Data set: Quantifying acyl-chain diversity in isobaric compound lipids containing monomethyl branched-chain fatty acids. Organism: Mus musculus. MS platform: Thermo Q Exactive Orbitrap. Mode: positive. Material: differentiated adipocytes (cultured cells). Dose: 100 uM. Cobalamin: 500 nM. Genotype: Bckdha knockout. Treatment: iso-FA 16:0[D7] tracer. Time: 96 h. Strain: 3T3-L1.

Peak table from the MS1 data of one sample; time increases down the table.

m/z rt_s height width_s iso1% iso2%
712.6338 1158 6.3e5 7 49 -
812.5189 1158 4.2e5 6 54 -
751.5713 1159 9.4e5 5 45 -
601.5183 1160 1.9e6 9 41 10
773.5807 1160 1.0e6 7 47 -
803.5425 1161 3.7e5 29 - -
518.4925 1161 1.9e6 6 32 -
536.5031 1161 1.0e6 7 43 -
1480.0710 1161 5.6e5 4 75 62
744.4933 1162 1.7e6 6 54 14
627.5340 1162 1.6e6 9 48 14
463.3313 1162 4.6e5 8 - -
796.5247 1162 4.5e5 13 58 30
736.5870 1162 4.5e5 8 41 -
1502.0500 1162 3.6e5 5 88 47
861.5468 1162 3.4e5 10 58 -
815.6280 1163 2.4e6 7 57 -
806.5660 1163 1.5e6 10 53 -
638.6074 1163 1.3e6 6 35 10
770.5096 1163 1.0e6 7 44 15
697.5860 1163 8.0e5 8 40 -
758.6408 1163 6.6e5 10 56 -
634.5776 1163 6.2e5 7 50 -
793.6353 1163 4.6e5 8 - -
1506.0820 1163 3.4e5 5 80 67
264.2680 1164 4.6e5 7 - -
738.5295 1164 3.5e5 3 48 -
520.5085 1165 1.4e6 7 44 9
538.5191 1165 6.6e5 7 44 -
1448.0682 1165 4.3e5 6 92 36
755.6192 1166 7.1e5 7 25 -
1474.0843 1166 4.6e5 6 78 58
812.5549 1166 3.9e5 7 50 -
712.4882 1167 1.5e6 7 47 9
549.4874 1167 1.5e6 6 39 9
717.5885 1167 8.5e5 7 45 9
584.5622 1167 6.7e5 7 44 -
1380.0052 1167 4.7e5 4 60 -
816.5893 1168 2.9e6 6 53 -
738.5032 1168 1.5e6 9 50 -
820.5841 1168 9.3e5 5 46 -
1430.0199 1168 5.7e5 5 84 101
1406.0216 1168 5.2e5 6 79 53
762.5036 1168 1.7e6 7 43 -
575.5027 1168 1.2e6 7 47 -
1456.0370 1168 1.0e6 5 90 44
599.5026 1168 8.0e5 6 42 -
551.5275 1168 7.1e5 5 31 -
1480.0323 1168 4.5e5 4 75 -
1498.0817 1168 3.5e5 7 75 69
803.6272 1168 3.5e5 7 52 -
842.6252 1169 1.6e6 6 54 13
868.6407 1169 8.9e5 7 63 19
710.5117 1169 6.3e5 7 41 -
1482.0485 1169 5.1e5 7 80 40
625.5184 1169 4.3e5 8 54 -
796.5837 1170 3.4e6 9 52 15
603.5341 1170 1.7e6 10 48 10
493.4075 1170 1.1e6 31 - -
699.6023 1170 1.1e6 8 38 15
799.6327 1170 7.4e5 8 64 17
777.5526 1170 5.2e5 7 - -
1506.0494 1170 4.9e5 6 63 49
450.3571 1171 3.0e6 33 33 -
727.5709 1171 1.4e6 6 42 -
465.3762 1171 1.4e6 32 - -
788.5192 1171 1.4e6 7 40 -
414.2690 1171 9.1e5 31 - -
429.2395 1171 6.3e5 29 - -
668.6179 1171 6.1e5 9 48 -
435.3212 1171 4.7e5 29 - -
422.3259 1171 4.6e5 40 46 -
792.5523 1172 2.0e6 8 51 -
724.5274 1172 5.6e5 6 - -
540.5345 1173 3.4e6 6 38 9
834.5997 1173 2.4e6 8 52 -
830.5661 1174 1.4e6 8 48 -
705.5583 1174 7.7e5 4 45 -
836.5436 1174 6.5e5 15 61 -
887.5633 1174 3.4e6 8 48 16
690.5422 1174 3.3e6 6 41 -
904.5903 1174 2.4e6 7 50 21
909.5458 1174 1.1e6 7 56 23
752.6053 1174 4.7e5 8 - -
932.6203 1174 4.2e5 7 53 -
725.6177 1175 3.4e6 8 44 11
1556.2364 1175 7.2e5 5 91 81
717.5898 1176 3.6e6 7 45 12
1496.3070 1176 1.2e6 4 84 52
1532.2339 1176 5.8e5 5 65 49
746.6400 1176 3.8e5 8 - -
775.6328 1177 2.9e6 7 47 14
610.6237 1177 1.9e6 9 43 10
596.6083 1177 1.6e6 8 42 9
1494.2177 1177 7.4e5 5 81 35
554.5616 1177 5.3e5 6 42 -
582.5928 1177 4.2e5 8 48 -
620.6443 1178 8.2e5 7 53 -
748.7116 1178 5.4e5 6 32 -
794.5623 1178 3.4e5 15 63 -
817.6433 1179 1.3e6 7 44 16
736.5260 1179 6.8e5 14 44 -
801.6486 1179 6.1e5 6 51 -
1514.2271 1179 5.7e5 6 107 61
822.7516 1179 5.3e5 5 55 -
850.7844 1179 4.5e5 5 - -
820.7371 1179 3.9e5 5 - -
1464.2068 1179 3.3e5 5 104 42
742.5380 1180 3.6e6 8 51 14
788.5553 1180 2.3e6 6 51 -
738.5403 1180 1.3e6 7 51 -
1512.1372 1180 3.3e5 4 98 -
796.5834 1180 3.4e6 6 57 -
553.5287 1180 8.2e5 6 40 10
813.6087 1180 6.7e5 8 36 -
512.5294 1180 4.1e5 7 - -
770.5086 1181 2.1e6 6 55 16
814.5720 1181 9.9e5 6 50 -
800.5780 1181 8.7e5 6 45 15
610.1835 1181 8.1e5 9 55 42
778.5357 1181 4.2e5 7 40 -
618.6515 1181 3.8e5 6 44 -
413.2655 1182 3.4e6 32 - -
692.5580 1182 2.0e6 7 48 13
822.5972 1182 5.6e5 8 49 -
826.5945 1182 3.4e5 7 - -
492.4041 1183 3.6e6 33 - -
818.6043 1183 1.6e6 9 49 -
841.6434 1183 1.1e6 8 55 24
796.5260 1183 8.4e5 7 52 -
506.4925 1183 5.5e5 7 39 -
480.3949 1183 3.3e5 33 - -
747.6005 1184 7.0e5 6 56 -
724.5690 1184 4.3e5 8 35 -
753.5526 1185 1.6e6 5 - -
1494.1584 1186 4.7e5 3 77 46
540.5348 1186 4.7e5 6 - -
590.5513 1186 4.5e5 5 - -
1489.1359 1186 3.7e5 5 - -
812.5450 1186 1.8e6 11 47 -
536.5031 1186 1.6e6 4 39 -
702.5868 1186 1.6e6 6 29 -
596.4876 1186 1.2e6 8 41 -
1472.1783 1186 1.1e6 5 84 35
730.5657 1186 9.0e5 7 - -
615.5340 1186 6.5e5 6 49 -
850.7829 1186 5.5e5 12 - -
836.7719 1186 4.2e5 5 - -
1504.2017 1186 4.1e5 5 112 -
371.3043 1186 3.6e5 3 - -
762.5271 1187 2.4e6 15 49 -
779.5666 1187 1.5e6 8 - -
656.5239 1187 1.3e6 8 50 -
742.6712 1187 9.1e5 3 - -
1498.1924 1187 6.6e5 6 122 53
1459.1765 1187 4.8e5 5 - -
837.5464 1187 3.9e5 10 - -
983.8739 1187 3.8e5 6 - -
838.5573 1188 1.1e6 11 42 -
799.6659 1188 3.8e5 6 - -
711.6012 1189 8.7e5 7 46 -
777.1029 1189 3.9e5 5 - -
606.5087 1189 3.3e5 8 - -
711.5655 1190 2.9e6 7 46 13
550.6278 1190 2.7e6 8 48 9
1525.1917 1190 1.8e6 4 82 -
792.5525 1190 1.5e6 8 45 -
741.6687 1190 1.5e6 8 - -
1534.2474 1190 1.2e6 6 92 -
603.5332 1190 1.1e6 9 41 -
721.5072 1190 1.0e6 7 - -
1507.1384 1190 8.3e5 5 90 -
775.6332 1190 8.2e5 9 59 -
751.6312 1190 7.4e5 9 - -
1577.2216 1190 6.9e5 7 65 -
787.5527 1190 5.4e5 8 - -
607.3901 1191 2.4e6 6 43 -
820.6212 1191 2.2e6 5 54 -
694.4955 1191 1.9e6 7 40 -
788.5165 1191 1.5e6 5 74 -
1325.9001 1191 1.4e6 6 73 -
495.2647 1191 9.5e5 6 - -
625.5181 1191 6.4e5 7 - -
740.5547 1191 6.2e5 13 - -
551.3276 1191 5.2e5 4 - -
790.5725 1191 4.9e5 8 - -
822.5396 1191 4.5e5 3 - -
528.4997 1191 4.3e5 9 - -
706.4950 1192 3.5e6 6 - -
707.4924 1192 3.4e6 5 - -
685.4351 1192 2.5e6 7 49 10
406.2522 1192 2.2e6 11 41 -
832.5808 1192 1.7e6 6 57 -
1551.2054 1192 1.7e6 7 85 46
383.1398 1192 1.5e6 7 27 -
439.2027 1192 1.3e6 7 30 -
798.5984 1192 1.2e6 12 - -
816.5864 1192 8.1e5 6 - -
860.6139 1192 6.2e5 6 76 -
822.7528 1192 5.8e5 11 - -
568.4918 1192 5.5e5 7 - -
820.7374 1192 5.1e5 16 - -
824.7672 1192 4.7e5 9 - -
251.0461 1192 4.3e5 6 - -
848.7677 1192 4.0e5 13 - -
703.5749 1192 3.8e5 6 - -
744.5452 1192 3.6e5 4 - -
704.5215 1192 3.7e6 6 39 16
730.5374 1192 2.3e6 6 46 -
774.6722 1192 1.6e6 7 57 -
856.5803 1192 1.6e6 4 - -
732.5479 1192 1.3e6 4 34 -
775.5977 1192 7.6e5 6 47 -
563.5364 1192 7.6e5 8 - -
805.5853 1192 6.0e5 7 - -
495.2387 1192 4.0e5 6 - -
613.5544 1192 3.4e5 4 - -
369.3509 1193 1.6e6 10 39 -
746.5095 1194 3.6e6 7 44 -
754.5372 1194 2.5e6 5 53 -
780.5914 1194 2.4e6 5 49 10
759.6023 1194 2.2e6 5 - -
749.5804 1194 1.3e6 5 - -
1491.1475 1194 1.0e6 4 86 51
707.5718 1194 9.5e5 6 - -
708.5741 1194 9.4e5 7 - -
1508.1033 1194 7.1e5 8 81 -
629.5501 1194 6.5e5 6 - -
1517.1632 1194 5.6e5 3 - -
533.4919 1194 4.9e5 5 - -
780.5548 1194 3.5e5 6 - -
1602.2226 1194 3.4e5 4 - -
1448.0472 1195 1.8e6 4 101 58
484.2817 1195 1.1e6 7 30 -
364.2605 1195 1.1e6 6 24 -
361.2728 1195 9.5e5 7 20 -
825.6474 1195 7.8e5 6 49 -
266.2837 1195 7.4e5 7 - -
696.4950 1195 7.4e5 6 - -
1424.0473 1195 6.2e5 5 100 56
713.6165 1195 5.1e5 5 - -
1534.1153 1195 4.5e5 7 81 -
434.2659 1195 4.2e5 6 - -
799.5976 1196 2.3e6 8 46 13
1474.0618 1196 1.7e6 6 104 41
794.6466 1196 1.3e6 13 - -
1398.0312 1196 7.7e5 5 92 -
609.5232 1196 6.4e5 9 59 -
851.6622 1196 3.8e5 6 - -
390.2760 1196 3.8e5 6 - -
559.5076 1196 3.4e5 6 - -
1458.0883 1197 1.8e6 5 88 59
1501.1896 1197 6.9e5 6 97 36
1518.1550 1197 6.7e5 8 91 -
1529.2119 1197 3.4e5 10 - -
1484.1039 1198 3.2e6 5 93 53
772.5241 1198 1.8e6 9 43 -
801.6704 1198 1.1e6 5 39 -
1544.1577 1198 6.2e5 11 79 -
843.6598 1198 5.5e5 6 - -
1434.0883 1198 5.1e5 7 89 -
1500.0792 1198 4.5e5 6 111 -
527.5520 1198 3.8e5 8 - -
1408.0742 1198 3.8e5 4 - -
1468.1301 1198 3.0e6 4 93 50
792.5891 1198 1.8e6 7 52 -
1532.1006 1198 5.9e5 5 63 -
1506.0847 1198 4.7e5 7 78 -
285.2417 1198 4.5e5 7 - -
1510.1204 1199 2.0e6 7 94 55
521.4557 1199 1.1e6 7 37 -
1536.1327 1199 6.4e5 9 98 58
589.5530 1199 3.9e5 5 - -
556.4927 1200 1.6e6 8 39 -
632.5233 1200 7.8e5 6 39 -
799.5431 1200 5.1e5 13 - -
704.5576 1201 1.4e6 7 36 -
756.5892 1201 3.6e5 12 - -
699.5658 1202 9.0e5 6 35 -
1542.1394 1203 1.0e6 8 76 -
753.5912 1203 8.8e5 9 60 -
755.6292 1204 2.6e6 7 50 -
1491.1830 1204 1.7e6 5 75 32
732.6619 1204 1.6e6 7 52 -
565.4822 1204 1.4e6 6 32 -
730.5730 1204 1.1e6 7 - -
757.5879 1204 1.1e6 7 - -
1527.2071 1204 8.1e5 7 77 -
587.4645 1204 7.1e5 7 - -
220.6994 1204 4.3e5 9 - -
1569.1594 1204 3.8e5 8 - -
658.5398 1204 3.3e5 9 - -
793.6431 1204 3.1e6 15 - -
727.5456 1204 2.0e6 6 21 -
753.5591 1204 1.5e6 8 22 -
761.6451 1204 1.1e6 10 - -
798.5394 1204 9.1e5 12 - -
610.5408 1204 4.8e5 7 - -
1529.1353 1204 3.4e5 6 - -
1596.1925 1205 1.3e6 7 82 56
775.6320 1205 1.1e6 7 45 -
778.5671 1205 6.8e5 13 75 -
1502.1117 1205 4.2e5 4 75 -
1620.1918 1206 7.0e5 5 84 66
1485.1625 1206 3.5e5 5 - -
1552.1291 1207 8.0e5 6 75 66
523.5186 1207 4.9e5 9 38 -
433.3304 1207 3.3e5 20 - -
706.5727 1208 5.7e5 10 - -
832.5816 1209 3.1e6 9 55 -
820.6423 1209 2.8e6 7 53 14
712.5266 1209 1.5e6 5 45 -
889.5796 1209 8.5e5 7 58 15
814.5310 1209 8.0e5 6 54 -
814.6168 1209 7.5e5 9 35 -
666.6392 1209 6.6e5 7 58 -
651.5326 1209 3.3e5 5 - -
764.5715 1210 3.5e6 5 - -
824.7677 1210 3.3e6 6 - -
703.5740 1210 3.0e6 5 - -
724.5270 1210 2.8e6 3 49 -
730.5378 1210 2.0e6 3 49 -
846.7537 1210 1.8e6 6 - -
739.5972 1210 1.8e6 7 - -
748.6565 1210 1.4e6 3 - -
785.5856 1210 1.3e6 3 - -
766.5771 1210 1.3e6 3 - -
816.6084 1210 1.1e6 6 37 -
625.6234 1210 1.0e6 5 39 -
783.6351 1210 9.2e5 6 60 -
733.5883 1210 8.0e5 7 - -
906.6059 1210 8.0e5 6 47 -
748.5289 1210 7.8e5 6 46 -
756.5528 1210 7.7e5 4 - -
264.2680 1210 7.4e5 6 20 -
747.5655 1210 7.2e5 12 - -
722.5057 1210 6.3e5 6 34 -
639.6392 1210 5.7e5 5 38 -
835.6020 1210 5.0e5 5 - -
911.5608 1210 4.4e5 6 66 -
858.5970 1210 4.2e5 8 49 -
773.5857 1210 3.9e5 8 - -
790.5358 1210 3.4e5 7 - -
551.5028 1210 3.4e5 5 - -
738.5425 1211 3.0e6 7 43 11
801.6117 1211 5.5e5 6 54 -
842.6236 1211 3.9e5 6 53 -
582.5561 1211 3.5e5 5 46 -
611.6068 1211 3.3e5 4 44 -
560.5006 1211 2.7e6 6 40 7
797.5800 1211 6.3e5 6 - -
950.7774 1211 4.4e5 4 70 -
520.4356 1211 3.8e5 22 - -
576.4746 1211 3.3e5 4 - -
684.2024 1212 1.9e6 9 69 47
692.5216 1212 1.1e6 6 42 9
732.5856 1212 3.8e5 5 - -
776.5582 1213 1.1e6 9 51 -
608.5243 1213 1.1e6 11 39 -
696.6490 1213 6.4e5 7 41 13
779.6031 1213 5.9e5 5 46 -
584.5608 1213 5.6e5 8 45 -
808.5820 1214 3.5e6 9 54 -
747.5999 1214 1.5e6 6 - -
777.6486 1214 8.7e5 7 55 13
772.5242 1214 6.9e5 6 39 -
786.6759 1214 3.5e5 9 - -
766.5344 1215 1.2e6 7 49 -
790.5715 1215 8.4e5 5 45 -
751.6334 1216 2.9e6 8 48 -
819.6591 1216 1.4e6 10 39 -
781.6436 1216 9.6e5 10 52 -
724.6114 1216 6.7e5 7 - -
603.5347 1216 5.9e5 7 48 -
786.5245 1216 3.6e5 8 42 27
1504.1322 1216 3.3e5 8 87 -
732.5539 1217 1.4e6 3 - -
750.5866 1217 1.2e6 7 60 26
758.5701 1217 7.3e5 3 43 -
818.6048 1217 6.7e5 7 62 -
1462.0829 1217 4.5e5 6 75 47
816.5862 1217 3.4e5 4 45 -
728.6025 1217 2.1e6 6 49 19
740.5198 1217 1.6e6 12 47 -
710.5926 1217 1.3e6 6 51 10
798.5995 1218 3.7e6 6 58 -
577.5185 1218 1.7e6 9 38 15
546.5241 1218 9.0e5 6 41 -
564.5347 1218 7.4e5 6 39 -
1436.0687 1218 5.7e5 5 90 43
805.6427 1218 3.5e5 7 66 -
632.5247 1218 3.3e5 7 53 -
759.6019 1219 2.0e6 7 - -
1486.0835 1219 2.0e6 6 85 50
869.6737 1219 7.0e5 8 48 -
1512.0991 1219 6.1e5 5 93 47
1508.0646 1219 5.4e5 5 85 46
1554.1496 1219 3.5e5 5 103 56
1536.0992 1220 1.9e6 5 93 52
627.5345 1220 1.7e6 7 47 -
